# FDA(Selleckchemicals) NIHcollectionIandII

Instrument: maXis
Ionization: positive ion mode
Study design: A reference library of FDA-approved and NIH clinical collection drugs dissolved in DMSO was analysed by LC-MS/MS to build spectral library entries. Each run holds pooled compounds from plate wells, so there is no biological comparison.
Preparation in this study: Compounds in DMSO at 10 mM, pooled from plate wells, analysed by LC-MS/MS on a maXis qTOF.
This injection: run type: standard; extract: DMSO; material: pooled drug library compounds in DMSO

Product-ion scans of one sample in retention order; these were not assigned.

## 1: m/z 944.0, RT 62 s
108.0 7
123.4 9
186.1 8
432.9 7
559.8 7
572.9 6
671.1 6
737.0 7
771.1 7
886.4 6
943.9 7
944.0 100

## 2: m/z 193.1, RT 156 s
82.3 8
116.1 7
119.4 6
147.0 16
148.0 7
149.0 6
149.1 7
151.5 7
165.0 28
168.1 6
175.0 7
179.0 11
193.1 100
193.1 8

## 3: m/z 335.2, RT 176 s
138.1 7
142.3 7
175.9 7
178.5 6
221.0 6
245.0 9
263.0 15
276.0 8
315.2 7
333.2 7
333.2 8
334.9 7
335.2 100
335.3 10

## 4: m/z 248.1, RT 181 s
134.1 7
148.9 7
161.0 7
194.1 7
206.1 10
206.6 8
226.6 12
227.1 100
227.6 20
228.1 58
228.6 13
229.1 16
231.0 11
237.0 7

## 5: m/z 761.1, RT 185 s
188.0 24
189.0 4
244.1 4
274.0 13
374.1 4
392.1 100
393.1 29
394.1 7

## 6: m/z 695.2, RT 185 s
115.7 6
142.2 5
188.0 25
235.8 5
244.1 6
274.0 12
284.0 5
322.0 5
326.1 22
327.1 7
392.1 100
393.1 18
394.1 7
410.1 5

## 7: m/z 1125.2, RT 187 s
369.1 4
553.1 5
581.7 4
593.1 60
594.1 30
595.1 100
596.1 49
597.1 29
598.1 12

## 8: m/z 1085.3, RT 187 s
553.1 100
554.1 39
555.1 65
556.1 22
557.1 11
558.1 4

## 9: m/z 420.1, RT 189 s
121.4 9
185.2 10
200.1 29
228.1 12
244.1 11
259.1 12
259.4 9
260.1 17
265.9 10
319.2 100
320.2 59
341.1 19
342.1 13
345.1 10

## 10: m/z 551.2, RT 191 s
221.0 12
224.0 12
251.0 50
252.0 11
253.0 43
269.0 29
297.0 40
299.0 23
315.0 19
325.1 13
401.1 17
421.1 15
447.1 16
551.2 100

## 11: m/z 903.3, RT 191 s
329.0 20
335.0 47
337.1 33
439.1 31
441.1 42
459.1 34
461.1 18
551.2 21
657.2 100
658.2 32
659.2 79
660.2 27
661.2 43
664.2 18

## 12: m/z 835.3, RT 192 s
230.0 10
301.0 12
303.1 16
305.1 13
309.0 10
333.1 11
441.1 13
473.1 10
589.2 14
590.2 11
591.2 100
592.2 16
593.2 55
594.2 16

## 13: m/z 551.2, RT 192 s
175.0 22
221.0 35
231.0 20
251.0 59
253.0 36
269.0 48
271.0 19
297.0 71
299.0 23
315.0 22
326.1 18
419.1 21
447.1 22
551.2 100

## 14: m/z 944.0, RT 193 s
410.0 9
553.1 5
862.8 7
887.8 7
944.0 100
944.1 4

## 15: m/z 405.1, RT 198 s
57.3 4
135.0 3
181.5 3
197.5 3
282.5 3
349.8 4
351.4 3
356.8 3
369.0 3
375.7 4
382.9 3
403.4 3
405.1 100
405.3 5

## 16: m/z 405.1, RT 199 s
157.0 1
186.4 1
210.5 1
239.0 1
302.1 1
321.0 1
351.0 1
382.0 1
385.6 1
400.6 2
404.8 1
405.0 1
405.1 100
405.2 1

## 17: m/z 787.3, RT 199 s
405.1 100
406.1 21
407.1 29
408.1 7

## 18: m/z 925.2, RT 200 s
405.1 21
407.1 12
541.1 5
542.1 5
543.1 6
678.0 5
790.0 9
922.0 100
923.0 26

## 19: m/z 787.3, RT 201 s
405.1 100
406.1 29
407.1 29
408.1 7

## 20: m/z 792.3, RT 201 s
113.0 4
133.2 5
405.1 72
406.1 40
407.1 100
408.1 21

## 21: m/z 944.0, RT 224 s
127.2 10
339.1 7
374.9 6
505.9 6
614.9 6
691.7 6
701.7 7
780.5 6
800.7 7
803.7 6
809.0 9
840.3 6
904.9 7
944.0 100

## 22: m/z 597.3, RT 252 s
165.1 6
175.5 6
185.3 6
220.0 5
226.2 7
244.2 6
266.1 5
266.2 100
267.2 21
284.2 9
310.1 85
311.1 29
312.1 6
347.8 6

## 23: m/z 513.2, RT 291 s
159.0 6
187.1 7
190.9 6
225.9 7
250.0 8
284.9 6
324.9 7
374.1 28
379.9 7
390.1 6
401.1 7
419.0 6
445.5 8
513.2 100

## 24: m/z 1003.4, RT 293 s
374.1 18
375.1 8
388.1 6
400.1 20
401.1 5
513.2 100
513.3 4
514.2 27
515.2 7
516.2 5
944.0 5

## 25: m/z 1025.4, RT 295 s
272.0 7
327.2 7
336.7 7
410.1 37
411.1 10
470.8 7
513.2 11
514.0 9
531.2 7
535.2 100
536.2 16
537.2 16
869.6 7
1025.4 10

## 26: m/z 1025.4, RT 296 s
374.1 8
410.1 28
411.1 6
411.1 6
422.9 6
513.2 9
530.2 6
534.2 6
535.2 100
536.2 24
537.2 12
538.2 6
785.7 6
1025.4 10

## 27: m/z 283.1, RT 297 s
195.5 13
195.7 11
198.6 10
204.5 22
205.0 14
211.6 16
212.0 16
213.6 69
214.1 15
265.6 9
269.8 9
274.1 100
274.6 26
283.1 28

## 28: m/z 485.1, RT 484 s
62.6 8
198.1 8
204.8 7
371.9 6
372.9 7
394.9 6
413.1 7
429.9 8
441.9 7
460.1 7
463.3 8
479.2 7
482.8 7
485.1 100

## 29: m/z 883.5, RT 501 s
136.0 5
159.0 6
181.2 6
240.1 5
281.1 7
339.0 10
595.3 8
596.3 6
611.9 5
721.4 5
735.1 6
739.4 13
822.5 5
883.5 100

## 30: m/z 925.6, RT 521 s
229.9 13
311.9 6
369.9 7
566.0 10
591.4 8
678.0 12
790.0 13
791.0 10
835.6 7
922.0 100
923.0 48
924.0 16
925.6 7
925.6 8

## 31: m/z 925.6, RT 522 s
176.1 7
205.0 7
294.9 7
584.7 7
602.8 7
609.4 8
687.5 7
790.0 10
811.8 8
922.0 100
922.2 7
923.0 43
924.0 7
925.6 15

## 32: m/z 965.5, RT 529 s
153.1 7
183.1 7
272.0 7
532.3 7
623.1 9
666.8 8
753.4 12
809.4 7
897.5 100
898.5 66
899.5 19
900.5 10
963.4 8
965.5 24

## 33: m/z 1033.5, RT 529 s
227.0 7
337.2 7
503.9 7
527.9 7
534.3 8
652.8 7
767.0 8
770.3 7
894.8 7
897.5 100
898.5 64
899.5 25
1030.5 10
1033.5 13

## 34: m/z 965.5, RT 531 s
329.2 6
354.0 5
500.9 6
522.3 5
567.3 5
736.3 5
753.4 9
809.4 8
897.3 5
897.5 100
898.5 51
899.5 12
900.5 10
965.5 17

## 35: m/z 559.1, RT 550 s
184.9 10
221.1 9
271.0 23
374.2 11
434.1 9
434.9 13
436.8 9
491.0 9
494.3 11
513.9 10
559.1 100
559.3 9
559.4 14
559.4 12

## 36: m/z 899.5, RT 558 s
121.7 6
122.3 6
216.9 6
227.0 8
244.0 7
294.9 6
449.3 6
512.8 5
611.4 8
663.2 6
755.4 15
756.4 7
896.7 7
899.5 100

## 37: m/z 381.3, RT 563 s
108.1 4
174.9 4
199.0 6
203.8 5
224.5 5
243.9 4
246.0 5
321.3 5
375.0 4
379.1 5
379.2 4
381.0 5
381.3 100

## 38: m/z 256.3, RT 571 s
55.5 8
63.9 6
77.4 9
91.3 8
114.2 6
128.7 7
152.9 6
172.8 8
187.1 7
206.6 6
232.1 8
244.1 6
256.3 100
256.3 7

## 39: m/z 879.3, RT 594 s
50.7 6
172.1 29
249.1 7
271.0 7
286.0 19
306.9 7
327.1 6
398.0 7
471.0 7
471.1 100
472.1 19
473.1 67
474.1 24
475.1 17

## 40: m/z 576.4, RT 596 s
133.1 7
159.0 7
232.1 6
284.2 5
303.1 5
371.2 6
508.8 6
541.4 6
557.5 6
565.9 6
573.1 5
574.4 13
576.2 7
576.4 100

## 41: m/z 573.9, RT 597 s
177.1 64
219.1 55
221.1 50
300.2 51
301.9 51
412.8 52
417.2 62
439.2 53
439.2 56
473.4 55
539.0 76
565.4 92
565.9 53
573.9 100

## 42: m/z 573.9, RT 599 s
235.1 47
252.9 46
254.1 50
352.9 45
441.0 45
450.1 65
473.1 40
474.9 40
536.3 54
565.4 100
566.4 47
570.3 47
570.9 50
573.9 50

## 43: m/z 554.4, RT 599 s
217.1 9
254.6 8
284.9 8
354.9 7
404.7 8
498.9 7
524.9 9
526.3 7
540.0 9
543.4 7
544.4 8
551.4 8
554.4 100
554.6 8

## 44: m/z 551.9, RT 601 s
125.1 47
133.1 53
217.1 51
221.1 60
375.5 52
382.9 49
484.1 55
543.4 100
543.9 85
544.4 72
549.4 46
549.9 53
551.6 73
552.3 48

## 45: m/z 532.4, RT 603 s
133.1 5
260.5 5
336.8 5
362.9 5
395.2 5
397.2 5
496.3 5
521.4 14
521.9 11
529.4 7
529.9 8
530.3 5
530.4 6
532.4 100

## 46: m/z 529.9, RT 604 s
135.0 61
138.0 58
166.6 53
217.7 47
325.2 61
337.3 55
386.7 51
392.2 58
465.2 92
487.3 49
491.6 60
521.4 48
521.9 50
529.9 100

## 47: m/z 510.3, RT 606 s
124.1 6
188.1 6
276.2 8
342.3 5
373.2 12
374.7 5
495.3 6
500.8 6
507.1 6
508.3 6
508.4 8
508.6 7
508.6 8
510.3 100

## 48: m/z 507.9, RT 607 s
186.9 54
188.1 58
210.1 62
227.0 60
232.1 73
254.6 63
402.3 51
491.4 58
499.4 89
499.8 100
505.4 53
506.3 49
507.8 52
508.1 57

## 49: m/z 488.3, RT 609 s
133.1 9
144.1 8
188.1 9
210.1 8
216.9 11
243.2 9
301.3 8
333.2 7
378.1 7
395.7 8
452.1 8
485.4 12
486.2 8
488.3 100

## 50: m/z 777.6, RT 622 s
135.0 8
201.0 7
205.0 7
228.0 8
437.2 8
441.3 7
442.3 7
558.9 7
575.9 9
578.8 8
634.9 7
687.6 7
775.5 12
777.6 100

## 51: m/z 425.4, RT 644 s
57.3 10
96.5 9
135.0 13
147.3 8
159.0 10
218.9 11
223.0 9
226.9 9
248.2 9
349.2 9
380.9 11
425.2 10
425.4 100
425.4 9

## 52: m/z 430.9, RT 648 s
57.4 7
61.1 6
91.0 10
95.6 6
126.5 8
159.0 20
217.6 8
227.0 100
228.0 9
294.9 16
410.6 6
429.2 7
430.8 8
431.3 7

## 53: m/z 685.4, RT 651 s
134.1 5
159.0 5
244.2 6
266.0 5
290.4 5
311.3 5
425.2 4
445.1 5
447.2 5
510.3 5
682.8 6
685.4 6
685.4 100
685.7 5

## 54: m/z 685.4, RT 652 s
127.2 4
134.8 4
226.9 4
294.9 4
379.9 4
405.8 4
430.9 3
484.2 4
496.2 3
554.4 3
597.8 4
628.6 3
669.7 4
685.4 100

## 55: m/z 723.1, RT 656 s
174.4 6
271.0 6
314.1 6
356.2 6
362.9 8
363.0 7
430.9 8
515.9 6
685.4 100
686.4 22
687.4 6
719.5 6
721.5 14
723.1 12

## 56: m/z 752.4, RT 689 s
227.0 12
271.0 9
273.0 9
364.3 7
501.4 7
709.4 100
710.4 52
710.5 9
711.4 53
712.4 21
713.4 10
717.5 7
749.5 13
750.4 10

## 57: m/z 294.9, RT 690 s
46.7 7
91.0 10
104.9 9
109.1 7
159.0 100
160.0 8
160.1 9
182.9 10
227.0 41
228.0 8
232.0 8
293.1 7
293.1 7
295.2 8

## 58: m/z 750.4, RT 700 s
70.4 10
87.9 10
159.0 17
227.0 20
271.0 15
297.0 10
532.3 10
693.4 14
695.3 11
709.4 84
710.4 36
711.4 100
712.4 15
748.0 13

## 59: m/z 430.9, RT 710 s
50.8 8
112.1 7
115.9 7
152.5 8
159.0 65
212.6 8
219.8 9
227.0 100
228.0 14
294.9 12
311.3 13
362.9 8
427.4 8
428.3 17

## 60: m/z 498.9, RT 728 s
91.9 6
93.3 6
152.0 7
158.0 6
159.0 19
195.9 6
211.0 6
227.0 100
228.0 7
279.7 6
294.9 18
428.7 8
496.3 6
497.3 7

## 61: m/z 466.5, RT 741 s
159.0 23
227.0 20
229.0 8
243.3 9
266.0 9
329.3 8
332.2 9
362.9 13
423.1 8
428.1 8
464.2 8
466.3 9
466.4 9
466.5 100

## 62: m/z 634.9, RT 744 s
46.2 9
159.0 55
184.0 10
227.0 86
248.2 12
285.2 10
294.9 17
362.9 61
430.9 100
431.9 13
432.9 14
432.9 10
498.9 20
631.4 10

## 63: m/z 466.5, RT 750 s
146.0 8
159.0 10
192.2 8
226.9 12
242.3 12
246.9 7
253.7 8
329.2 9
362.9 8
392.9 7
425.2 8
463.1 8
466.3 8
466.5 100
